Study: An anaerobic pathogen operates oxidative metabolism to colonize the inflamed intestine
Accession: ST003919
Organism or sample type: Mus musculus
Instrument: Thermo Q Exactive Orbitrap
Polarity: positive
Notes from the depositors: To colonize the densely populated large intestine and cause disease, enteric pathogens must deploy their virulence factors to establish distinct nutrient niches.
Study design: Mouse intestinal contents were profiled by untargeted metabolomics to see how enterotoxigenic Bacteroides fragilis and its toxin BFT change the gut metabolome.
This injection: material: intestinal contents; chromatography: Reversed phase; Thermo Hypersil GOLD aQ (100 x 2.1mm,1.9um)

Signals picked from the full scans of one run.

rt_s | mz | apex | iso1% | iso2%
403 | 410.2319 | 1.5e6 | 22 | 6
403 | 437.2144 | 1.0e6 | 46 | -
403 | 493.2088 | 7.6e6 | 20 | 8
404 | 515.1909 | 5.6e6 | 23 | 8
404 | 229.0976 | 2.8e6 | 11 | 4
404 | 269.0899 | 2.1e6 | 10 | 6
404 | 596.2859 | 1.4e6 | 56 | -
404 | 492.2026 | 8.3e5 | - | -
405 | 118.0862 | 1.9e6 | - | -
405 | 292.1658 | 1.4e6 | 12 | 4
405 | 246.1019 | 3.1e6 | - | -
405 | 83.0609 | 9.0e5 | - | -
405 | 387.2602 | 8.2e5 | 15 | -
405 | 514.1847 | 7.8e5 | - | -
405 | 344.7069 | 1.2e6 | 30 | -
406 | 388.2542 | 1.5e6 | 20 | -
407 | 325.1396 | 9.8e5 | 14 | -
407 | 234.1491 | 9.4e5 | - | -
408 | 234.1491 | 1.5e6 | 16 | -
409 | 118.0862 | 1.9e6 | - | -
409 | 346.1974 | 1.0e6 | 19 | -
410 | 302.1137 | 1.3e6 | 15 | -
410 | 118.0862 | 1.8e6 | - | -
411 | 420.9032 | 8.7e5 | 71 | -
411 | 118.0863 | 1.8e6 | - | -
412 | 636.2559 | 7.7e5 | 64 | -
415 | 566.7673 | 7.4e5 | 58 | -
415 | 328.2119 | 1.3e6 | - | -
415 | 282.1700 | 1.2e6 | 18 | -
415 | 305.1359 | 1.2e6 | 17 | -
416 | 118.0862 | 2.0e6 | - | -
416 | 85.0846 | 1.1e6 | - | -
416 | 315.1662 | 1.1e6 | 16 | -
416 | 328.2231 | 1.4e6 | 17 | -
416 | 297.1446 | 8.6e5 | 16 | -
417 | 565.1555 | 8.6e6 | 26 | 6
417 | 587.1374 | 1.1e6 | 30 | -
417 | 118.0862 | 1.9e6 | - | -
418 | 279.1341 | 7.8e5 | 17 | -
419 | 321.1480 | 2.2e6 | 14 | 4
419 | 191.0850 | 1.1e6 | 7 | 5
420 | 501.7772 | 1.6e6 | 48 | -
423 | 346.1974 | 3.1e6 | 17 | -
423 | 270.1651 | 2.9e6 | 36 | -
423 | 631.3664 | 7.1e6 | 31 | 6
423 | 653.3482 | 1.5e6 | 29 | 6
423 | 316.1868 | 1.0e6 | 32 | -
423 | 360.2129 | 1.1e6 | 19 | -
423 | 324.1554 | 8.7e5 | 15 | -
424 | 118.0862 | 2.0e6 | - | -
424 | 559.7413 | 1.4e6 | 49 | -
424 | 83.0609 | 8.5e5 | - | -
424 | 369.1657 | 8.0e6 | 19 | 2
424 | 414.2236 | 1.1e6 | 20 | -
424 | 391.1476 | 1.2e6 | 18 | -
425 | 83.0609 | 8.2e5 | - | -
425 | 663.3806 | 9.0e5 | 78 | -
426 | 245.1862 | 2.2e6 | 12 | -
427 | 118.0862 | 1.9e6 | - | -
427 | 378.1297 | 1.3e6 | 20 | -
431 | 538.2861 | 3.4e6 | 26 | 5
431 | 209.1537 | 1.8e6 | 15 | -
431 | 588.6077 | 1.1e6 | 89 | -
431 | 83.0609 | 7.9e5 | - | -
431 | 118.0862 | 2.0e6 | - | -
432 | 207.1381 | 2.7e6 | 13 | -
432 | 387.2013 | 2.3e6 | 20 | 4
432 | 541.2258 | 9.4e5 | 24 | 5
432 | 519.2439 | 9.3e5 | 27 | 6
432 | 207.0653 | 8.2e5 | - | -
432 | 565.1555 | 4.1e6 | 28 | 7
432 | 248.1144 | 1.5e6 | 12 | 5
433 | 329.1343 | 8.0e5 | 16 | -
433 | 222.1337 | 7.7e5 | 10 | -
433 | 192.0656 | 8.4e6 | 11 | 1
433 | 146.0602 | 2.6e6 | 10 | -
433 | 214.0476 | 1.3e6 | 13 | -
433 | 597.1452 | 1.1e6 | 24 | 6
433 | 207.0654 | 9.6e5 | 12 | -
433 | 435.2583 | 8.9e5 | 43 | -
434 | 74.0964 | 7.7e5 | - | -
434 | 403.2552 | 7.6e5 | 23 | -
435 | 401.2346 | 9.8e5 | 46 | -
436 | 279.1704 | 7.7e5 | 17 | -
436 | 118.0862 | 2.0e6 | - | -
437 | 118.0862 | 2.0e6 | - | -
437 | 432.2804 | 1.0e6 | - | -
438 | 118.0862 | 1.9e6 | - | -
438 | 587.1373 | 1.1e6 | - | -
439 | 417.1180 | 1.7e6 | 23 | 3
440 | 118.0862 | 2.0e6 | - | -
440 | 83.0609 | 7.6e5 | - | -
441 | 85.0846 | 8.6e5 | - | -
441 | 705.3600 | 7.7e5 | 32 | 6
442 | 460.2765 | 1.4e6 | 47 | -
442 | 276.1581 | 8.0e5 | 35 | -
443 | 606.2757 | 9.3e5 | 29 | 7
444 | 171.1380 | 1.2e6 | 11 | -
444 | 567.1345 | 8.9e5 | 28 | 7
444 | 83.0609 | 8.7e5 | - | -
